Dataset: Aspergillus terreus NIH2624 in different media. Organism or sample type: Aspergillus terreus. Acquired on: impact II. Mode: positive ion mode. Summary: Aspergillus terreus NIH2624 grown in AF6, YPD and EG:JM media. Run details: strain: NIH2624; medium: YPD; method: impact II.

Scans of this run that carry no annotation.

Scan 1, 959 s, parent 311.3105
	[256.259, 1000]
	[231.881, 350]
	[166.895, 298]
	[215.806, 298]
	[164.868, 279]
	[149.092, 245]
	[190.868, 239]
	[185.889, 233]
	[254.867, 227]
	[168.863, 218]
	[225.805, 215]
	[200.833, 212]
	[239.865, 203]
	[154.153, 199]
	[173.125, 199]
	[186.930, 199]
	[250.852, 199]
	[285.183, 199]
	[189.881, 196]
	[150.929, 190]
	[165.990, 190]
	[172.856, 190]
	[169.872, 187]
	[196.012, 187]
	[201.979, 187]
	[179.135, 184]
	[184.856, 184]
	[225.899, 184]
	[219.170, 181]
	[190.977, 178]
	[215.101, 178]
	[143.983, 175]
	[233.824, 175]
	[158.933, 172]
	[210.099, 169]
	[225.079, 169]

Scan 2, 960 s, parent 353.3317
	[311.311, 1000]
	[329.321, 941]
	[127.088, 341]
	[312.315, 318]
	[241.232, 286]
	[199.183, 285]
	[227.216, 239]
	[309.295, 222]
	[143.119, 203]
	[255.247, 183]
	[213.198, 171]
	[330.323, 166]
	[231.211, 163]
	[336.194, 163]
	[171.152, 158]
	[217.191, 141]
	[157.134, 132]
	[281.262, 131]
	[169.136, 128]
	[147.114, 112]
	[185.166, 112]
	[197.166, 107]
	[203.178, 105]
	[257.955, 103]
	[129.104, 101]
	[283.282, 100]
	[125.129, 99]
	[161.131, 96]
	[227.197, 95]
	[313.307, 95]
	[128.091, 91]
	[211.185, 89]
	[212.185, 85]
	[249.253, 80]
	[181.191, 75]
	[239.216, 73]

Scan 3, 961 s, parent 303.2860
	[172.856, 1000]
	[200.863, 574]
	[194.937, 505]
	[176.925, 373]
	[221.957, 347]
	[227.196, 326]
	[282.276, 326]
	[208.879, 301]
	[247.238, 296]
	[170.019, 278]
	[219.978, 263]
	[204.931, 258]
	[224.829, 258]
	[246.940, 252]
	[212.945, 247]
	[230.884, 242]
	[280.867, 235]
	[235.867, 224]
	[162.830, 214]
	[188.898, 207]
	[178.081, 202]
	[242.249, 202]
	[239.969, 199]
	[248.243, 199]
	[128.980, 196]
	[217.856, 196]
	[284.290, 196]
	[301.180, 189]
	[185.008, 179]
	[207.965, 179]
	[210.928, 179]
	[131.925, 176]
	[217.954, 176]
	[197.893, 173]
	[236.875, 173]
	[249.220, 168]

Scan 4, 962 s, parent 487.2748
	[254.094, 1000]
	[240.075, 960]
	[212.045, 764]
	[485.183, 558]
	[223.844, 517]
	[247.977, 517]
	[364.264, 517]
	[191.831, 506]
	[256.261, 500]
	[192.957, 477]
	[226.063, 466]
	[199.030, 460]
	[370.782, 460]
	[213.042, 448]
	[363.790, 443]
	[178.917, 425]
	[267.094, 419]
	[307.944, 402]
	[390.773, 402]
	[239.098, 391]
	[250.961, 385]
	[313.903, 385]
	[425.001, 385]
	[335.170, 379]
	[398.756, 374]
	[152.006, 368]
	[246.967, 368]
	[287.914, 368]
	[302.160, 368]
	[345.885, 356]
	[172.953, 351]
	[399.331, 351]
	[187.978, 345]
	[228.067, 345]
	[335.192, 345]
	[193.972, 339]

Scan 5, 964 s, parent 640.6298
	[640.633, 1000]
	[329.322, 169]
	[311.311, 145]
	[605.429, 128]
	[606.432, 100]
	[371.314, 86]
	[508.317, 80]
	[507.320, 72]
	[387.307, 62]
	[607.428, 52]
	[211.139, 50]
	[403.336, 41]
	[372.319, 40]
	[313.289, 39]
	[312.316, 39]
	[133.045, 32]
	[525.325, 32]
	[624.437, 30]
	[578.682, 28]
	[404.341, 26]
	[373.321, 26]
	[525.692, 23]
	[309.295, 21]
	[543.195, 21]
	[160.053, 20]
	[388.310, 20]
	[504.701, 20]
	[542.608, 20]
	[473.829, 20]
	[623.203, 20]
	[385.328, 20]
	[239.929, 19]
	[467.818, 19]
	[631.340, 19]
	[452.901, 18]
	[541.665, 18]

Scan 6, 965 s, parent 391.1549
	[149.017, 1000]
	[329.175, 302]
	[167.029, 258]
	[313.164, 222]
	[311.166, 214]
	[241.176, 167]
	[195.117, 164]
	[129.049, 158]
	[335.192, 139]
	[147.059, 138]
	[296.993, 138]
	[331.178, 104]
	[336.171, 102]
	[369.210, 102]
	[259.188, 91]
	[151.091, 89]
	[245.124, 86]
	[303.853, 86]
	[249.864, 81]
	[371.201, 81]
	[348.826, 79]
	[312.164, 77]
	[321.843, 77]
	[347.046, 77]
	[371.034, 75]
	[354.186, 73]
	[351.198, 70]
	[212.143, 68]
	[258.888, 68]
	[228.085, 67]
	[277.982, 65]
	[370.976, 65]
	[211.140, 64]
	[348.035, 64]
	[388.124, 62]
	[209.004, 61]

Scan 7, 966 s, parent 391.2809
	[149.018, 1000]
	[311.165, 361]
	[167.028, 236]
	[147.060, 164]
	[331.798, 101]
	[150.023, 95]
	[129.050, 86]
	[309.170, 81]
	[287.854, 75]
	[309.943, 74]
	[311.068, 74]
	[377.323, 74]
	[331.178, 71]
	[334.157, 66]
	[366.180, 64]
	[329.177, 62]
	[195.119, 61]
	[388.866, 59]
	[344.056, 59]
	[371.314, 59]
	[369.212, 58]
	[249.057, 57]
	[300.802, 56]
	[244.970, 55]
	[277.885, 53]
	[202.025, 52]
	[336.177, 51]
	[304.847, 50]
	[346.909, 50]
	[115.952, 49]
	[320.934, 49]
	[347.185, 49]
	[370.200, 49]
	[356.038, 49]
	[278.924, 48]
	[330.852, 48]

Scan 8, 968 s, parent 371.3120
	[227.124, 1000]
	[253.996, 827]
	[215.973, 688]
	[240.077, 494]
	[226.060, 403]
	[228.128, 243]
	[259.122, 230]
	[254.094, 222]
	[368.385, 209]
	[328.068, 195]
	[241.081, 180]
	[129.049, 176]
	[212.045, 166]
	[198.030, 164]
	[355.069, 164]
	[310.059, 161]
	[268.114, 155]
	[286.862, 154]
	[311.163, 154]
	[369.390, 150]
	[248.853, 148]
	[368.139, 147]
	[165.087, 143]
	[326.854, 141]
	[147.059, 140]
	[213.974, 138]
	[309.830, 138]
	[254.024, 127]
	[291.892, 127]
	[229.826, 124]
	[271.110, 124]
	[330.776, 122]
	[252.992, 120]
	[279.008, 120]
	[308.829, 120]
	[211.141, 119]

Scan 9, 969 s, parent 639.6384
	[639.631, 1000]
	[329.321, 143]
	[311.311, 86]
	[605.427, 78]
	[606.429, 56]
	[507.317, 42]
	[330.322, 35]
	[371.313, 35]
	[607.428, 30]
	[405.321, 26]
	[331.303, 23]
	[509.317, 23]
	[338.192, 22]
	[597.177, 21]
	[312.314, 20]
	[387.307, 18]
	[508.321, 17]
	[545.920, 17]
	[211.138, 16]
	[486.000, 14]
	[189.183, 14]
	[331.321, 13]
	[521.868, 13]
	[450.757, 13]
	[309.018, 12]
	[281.226, 12]
	[572.763, 12]
	[330.849, 12]
	[406.323, 12]
	[224.122, 12]
	[251.122, 12]
	[509.153, 12]
	[407.318, 11]
	[580.674, 11]
	[596.017, 11]
	[621.131, 11]

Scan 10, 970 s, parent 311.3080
	[256.262, 1000]
	[254.864, 851]
	[250.899, 577]
	[279.230, 573]
	[258.861, 498]
	[272.877, 451]
	[195.954, 427]
	[213.864, 412]
	[214.868, 357]
	[169.996, 353]
	[243.206, 353]
	[232.767, 337]
	[277.213, 322]
	[222.832, 318]
	[223.901, 298]
	[182.001, 294]
	[212.990, 286]
	[226.830, 286]
	[211.022, 282]
	[221.186, 274]
	[195.972, 267]
	[308.134, 267]
	[162.130, 263]
	[231.205, 263]
	[238.882, 263]
	[297.200, 259]
	[141.965, 255]
	[151.141, 255]
	[223.843, 255]
	[225.827, 255]
	[160.962, 251]
	[170.115, 251]
	[224.854, 251]
	[134.053, 239]
	[151.089, 239]
	[308.192, 239]

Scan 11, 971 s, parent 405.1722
	[310.157, 1000]
	[364.193, 707]
	[328.169, 610]
	[387.205, 536]
	[369.194, 480]
	[386.245, 340]
	[254.093, 305]
	[213.072, 261]
	[212.044, 252]
	[330.869, 249]
	[240.078, 233]
	[346.176, 226]
	[405.170, 226]
	[309.832, 219]
	[381.177, 217]
	[195.116, 213]
	[311.155, 213]
	[224.068, 210]
	[342.800, 210]
	[346.136, 208]
	[367.198, 206]
	[365.930, 199]
	[368.237, 199]
	[269.901, 196]
	[385.839, 194]
	[308.019, 189]
	[402.226, 187]
	[332.828, 180]
	[367.812, 180]
	[279.213, 171]
	[303.045, 171]
	[271.855, 166]
	[342.892, 166]
	[367.862, 166]
	[341.044, 164]
	[264.026, 162]

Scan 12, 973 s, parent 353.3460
	[311.311, 1000]
	[329.322, 985]
	[227.215, 381]
	[330.324, 260]
	[241.230, 236]
	[213.198, 231]
	[312.314, 217]
	[157.135, 211]
	[127.087, 205]
	[171.150, 181]
	[199.182, 172]
	[255.245, 171]
	[259.241, 171]
	[309.296, 171]
	[139.142, 157]
	[313.313, 141]
	[185.167, 138]
	[301.288, 135]
	[231.209, 124]
	[273.258, 110]
	[283.280, 104]
	[167.175, 101]
	[129.103, 96]
	[141.104, 94]
	[260.246, 92]
	[310.302, 92]
	[245.227, 91]
	[291.047, 88]
	[211.141, 86]
	[269.265, 86]
	[227.196, 85]
	[161.129, 85]
	[203.177, 83]
	[287.275, 79]
	[225.200, 78]
	[281.267, 78]
